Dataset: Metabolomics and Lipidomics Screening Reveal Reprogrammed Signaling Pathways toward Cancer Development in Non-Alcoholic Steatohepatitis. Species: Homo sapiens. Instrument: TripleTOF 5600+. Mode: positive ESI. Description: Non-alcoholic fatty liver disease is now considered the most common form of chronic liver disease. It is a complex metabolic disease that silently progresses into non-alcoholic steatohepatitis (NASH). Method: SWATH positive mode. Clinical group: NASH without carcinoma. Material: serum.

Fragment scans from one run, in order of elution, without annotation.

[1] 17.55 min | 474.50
strong (>30%): 104.105 184.072
medium (5-30%): 86.095 105.109 124.998 166.062 185.074 186.077 258.109 313.272 314.275 419.253

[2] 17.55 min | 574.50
strong (>30%): 496.340 518.319 534.294 570.349
medium (5-30%): 104.108 184.074 227.197 339.286 459.244 475.224 478.330 497.341 509.263 519.328 525.239 526.246 535.297 536.299 552.223 552.321 555.395 558.308 559.305 559.470 561.480 563.331 568.343 569.331 571.356 572.361
weak (<5%): 333.140 503.330 560.211 560.470 565.370 567.301

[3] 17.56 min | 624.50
strong (>30%): 534.295 535.300
medium (5-30%): 104.107 355.064 475.222 496.336 518.318 536.296 557.158 602.296 608.226 609.228 610.192 611.184 612.184 616.172 617.170
weak (<5%): 221.081 227.200 356.070 357.066 459.245 476.226 613.179 613.263

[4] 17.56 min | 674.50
strong (>30%): 534.296 535.293
medium (5-30%): 104.107 184.072 227.201 341.019 429.093 459.254 475.222 476.227 496.338 518.324 519.328 536.296 616.171 617.182 666.192
weak (<5%): 653.430 653.929 668.190

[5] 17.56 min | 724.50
strong (>30%): 534.296
medium (5-30%): 184.073 227.199 475.220 496.342 518.326 519.318 535.301 536.299 537.295 701.557 704.521 708.389
weak (<5%): 104.107 177.113 497.346 527.387 584.309 592.252 708.446 719.491 720.492

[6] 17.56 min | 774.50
strong (>30%): 184.075 518.324 534.296 535.299 758.568 759.570 760.581
medium (5-30%): 104.108 459.253 475.223 496.341 519.329 536.295 756.106 758.223 759.221 760.210 761.577
weak (<5%): 757.497 758.083 762.576

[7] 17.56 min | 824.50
strong (>30%): 518.320 534.296 535.302
medium (5-30%): 475.222 519.327 536.296 808.588 810.599 819.372 822.538
weak (<5%): 184.073 804.535 818.350 820.529

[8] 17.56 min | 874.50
strong (>30%): 534.296 535.298
medium (5-30%): 475.221 496.341 518.322 536.297 868.470
weak (<5%): 519.333 870.483

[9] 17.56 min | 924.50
strong (>30%): 496.337 534.292 535.295
medium (5-30%): 475.221 497.340 518.320 519.323 536.292
weak (<5%): 476.222

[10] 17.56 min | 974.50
strong (>30%): 496.336 497.340 534.291
medium (5-30%): 184.072 478.326 498.343 510.356 518.318 535.299 536.292 599.436 600.439

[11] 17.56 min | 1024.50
strong (>30%): 534.293 1013.651 1014.656
medium (5-30%): 475.221 496.338 518.320 519.323 535.297 536.295 1015.663 1016.665

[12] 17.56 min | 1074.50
strong (>30%): 534.291 535.296
medium (5-30%): 475.220 496.333 518.317 536.288 584.306 1013.645 1029.620 1030.637 1063.662 1064.654 1065.661 1071.625 1072.608
weak (<5%): 1014.653 1059.623 1066.664 1068.696

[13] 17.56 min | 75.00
strong (>30%): 59.049
medium (5-30%): 53.002 53.039 60.051 61.031 69.044
weak (<5%): 55.055 65.038 72.079

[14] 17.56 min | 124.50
strong (>30%): 58.064 59.048 118.085
medium (5-30%): 55.055 59.071 61.065 65.038 67.053 70.064 72.081 73.064 77.037 79.052 80.024 80.048 86.100 91.055 93.061 100.075 106.067 108.073 109.011 109.078 110.060 114.088 115.089 117.055 119.086 120.086 121.027 122.094
weak (<5%): 53.037 81.063 86.057 96.081 103.055

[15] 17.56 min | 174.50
strong (>30%): 55.056 65.039 77.039 91.056 93.064 105.071 107.049 131.077 135.047 135.106 149.025 158.095 158.153 159.110 159.158 162.105
medium (5-30%): 57.071 67.056 69.070 73.066 79.054 103.056 117.064 121.035 123.044 129.068 130.068 133.066 146.077 147.076 152.142 155.081 163.042 168.060 168.142 171.100

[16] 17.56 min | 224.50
strong (>30%): 149.024 159.070 205.160
medium (5-30%): 55.056 57.071 77.041 91.055 93.070 95.086 99.008 107.070 117.071 121.029 129.074 133.096 141.004 145.101 147.080 155.077 160.079 165.058 173.095 177.056 201.114 206.163 207.162 208.092 208.171 211.129 211.204 213.198 214.094 217.111 219.175 220.183 222.117

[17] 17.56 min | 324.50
strong (>30%): 147.080 209.116 277.215 304.299
medium (5-30%): 91.053 119.085 121.101 133.094 135.116 148.086 151.104 199.167 212.238 237.112 269.137 278.222 291.195 293.179 295.224 305.301 306.305 307.232 311.214 313.237
weak (<5%): 145.111 149.092 159.115 191.103 195.143 207.169 210.120 294.178 296.224 303.190 314.332 320.278

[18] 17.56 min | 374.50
strong (>30%): 147.078 149.020 296.292 335.276 355.066 363.154 363.285
medium (5-30%): 85.027 105.067 115.053 129.055 133.087 145.097 221.125 229.112 267.002 279.155 281.057 302.211 306.279 317.251 325.212 333.276 337.254 341.085 341.248 345.256 349.934 353.208 355.228 357.148 357.246 362.256 365.282 371.104 372.310

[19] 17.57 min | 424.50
strong (>30%): 147.075 221.085 247.137 271.210 295.101 365.250 383.269 389.266 393.309 397.304 401.282 403.231 405.150 408.308 415.316 419.311 422.325
medium (5-30%): 113.061 123.117 133.102 173.125 179.107 207.034 297.241 323.235 341.018 361.266 373.294 402.293 405.266 405.314 407.248 409.192 409.285 415.256 420.316

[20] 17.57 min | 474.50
strong (>30%): 104.107 184.073
medium (5-30%): 86.097 105.110 124.999 166.062 185.075 186.076 258.110 313.273 314.277 419.255

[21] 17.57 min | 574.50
strong (>30%): 496.336 497.338
medium (5-30%): 104.106 184.072 478.327 498.341 518.318 525.228 534.290 554.388 568.329 570.347
weak (<5%): 227.198 459.246 509.258 571.349

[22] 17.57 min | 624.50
strong (>30%): 534.295 535.298
medium (5-30%): 104.107 355.071 356.073 475.224 476.215 496.332 497.346 518.321 536.295 608.224 610.193 611.186 612.188 616.174 617.175
weak (<5%): 221.082 227.202 459.247 602.284 613.410

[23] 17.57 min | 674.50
strong (>30%): 534.296
medium (5-30%): 184.073 227.201 355.070 429.087 475.222 496.339 518.317 535.297 536.296 537.301 584.321 616.179 617.183 652.358 653.430 663.343 664.378 666.183 670.173
weak (<5%): 104.108 465.310 519.313 654.109 655.393 657.379 658.288

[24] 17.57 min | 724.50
strong (>30%): 534.295
medium (5-30%): 104.110 184.072 227.201 475.222 496.347 518.317 519.329 535.299 536.300 584.302 701.356 703.562 707.450 710.426 712.375 715.468 719.345 719.463 719.955 721.481
weak (<5%): 335.328 387.111 459.258 710.944 716.363 716.490

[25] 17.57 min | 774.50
strong (>30%): 184.075 534.298 758.569 759.574
medium (5-30%): 104.108 459.251 475.225 518.319 535.299 536.308 737.463 758.225 760.578 761.587 763.488
weak (<5%): 496.336 519.330 760.213 766.582

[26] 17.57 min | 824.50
strong (>30%): 518.320 534.293 535.293
medium (5-30%): 475.220 519.316 536.292 810.594
weak (<5%): 820.518 822.535

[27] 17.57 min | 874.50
strong (>30%): 534.297 535.297
medium (5-30%): 475.226 496.335 497.338 518.319 536.300 868.492 870.477 871.505
weak (<5%): 519.318 854.534 864.469

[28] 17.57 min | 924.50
strong (>30%): 496.342 534.297 535.297
medium (5-30%): 475.220 497.337 518.321 519.323 536.297 584.317
weak (<5%): 906.489

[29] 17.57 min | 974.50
strong (>30%): 496.340 497.346 534.296
medium (5-30%): 184.075 478.333 498.347 510.358 518.320 535.302 536.290 599.440 600.440
weak (<5%): 104.108 519.327

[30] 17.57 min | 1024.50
strong (>30%): 534.293 535.298 1013.651 1014.653
medium (5-30%): 475.218 496.334 518.319 519.326 536.294 1015.655 1016.660
weak (<5%): 1003.655

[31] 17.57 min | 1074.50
strong (>30%): 534.294 535.299 1063.668
medium (5-30%): 496.337 518.314 519.317 536.294 584.314 1013.655 1029.630 1030.639 1058.639 1064.663 1065.669 1071.612 1072.604
weak (<5%): 475.221 497.346 1059.638

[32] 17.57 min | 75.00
strong (>30%): 59.049
medium (5-30%): 53.002 60.047 61.037 69.043
weak (<5%): 53.038 58.028 60.080 65.038

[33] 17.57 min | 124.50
strong (>30%): 59.050 65.040 118.086
medium (5-30%): 53.040 55.054 58.068 59.073 60.049 61.040 70.065 71.066 72.083 73.066 77.040 78.043 79.055 83.049 91.055 92.050 93.058 95.042 97.063 100.112 102.091 103.057 106.062 107.072 108.085 109.012 109.069 114.092 115.053 119.087 120.086 121.028 122.097

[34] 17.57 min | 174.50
strong (>30%): 135.045 149.023 158.156 162.112
medium (5-30%): 55.055 57.071 59.050 81.070 91.054 93.063 102.092 105.069 107.049 115.055 120.082 121.104 129.072 131.083 132.078 133.100 135.099 147.110 150.030 152.121 152.145 157.097 159.078 159.155 161.098 163.040 163.127 164.104 169.082 170.097 171.096 171.150

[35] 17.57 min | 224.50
strong (>30%): 149.025 159.066 205.158
medium (5-30%): 57.071 69.070 77.039 81.070 91.054 93.070 95.086 107.077 117.068 119.088 121.029 121.065 128.062 129.070 133.099 141.001 145.104 161.097 165.053 167.095 177.056 177.130 179.108 195.127 204.144 206.163 209.158 211.211 217.109 219.174 220.181 221.117 222.120

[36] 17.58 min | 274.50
strong (>30%): 149.022
medium (5-30%): 150.025 249.182 256.297
weak (<5%): 57.070 165.053 205.084

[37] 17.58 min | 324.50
strong (>30%): 147.079 304.298
medium (5-30%): 91.053 119.084 148.082 209.117 212.237 237.111 269.138 277.213 278.217 295.221 305.300
weak (<5%): 311.211

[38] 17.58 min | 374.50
strong (>30%): 147.078 148.083 149.021 296.295 357.220 363.162 371.248 371.333
medium (5-30%): 85.026 107.085 119.046 119.082 129.054 167.034 235.135 251.117 295.234 307.225 309.242 333.275 335.250 337.244 341.086 342.250 351.196 353.318 354.253 355.072 355.265 363.251 364.158 365.164 365.240 365.292 369.188 372.267

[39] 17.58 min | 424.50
strong (>30%): 185.119 383.259 397.313 401.275 405.152 415.316 420.297
medium (5-30%): 105.070 139.111 147.072 159.115 171.140 177.117 179.108 186.124 255.203 271.206 275.207 341.028 351.195 357.276 359.309 365.252 366.253 384.262 387.315 389.270 391.295 395.280 399.268 403.297 407.132 407.277 408.239 419.315 421.324

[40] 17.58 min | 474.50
strong (>30%): 184.072 185.075 313.273
medium (5-30%): 60.081 86.096 104.107 105.110 124.998 166.061 186.077 258.110 314.277 419.255
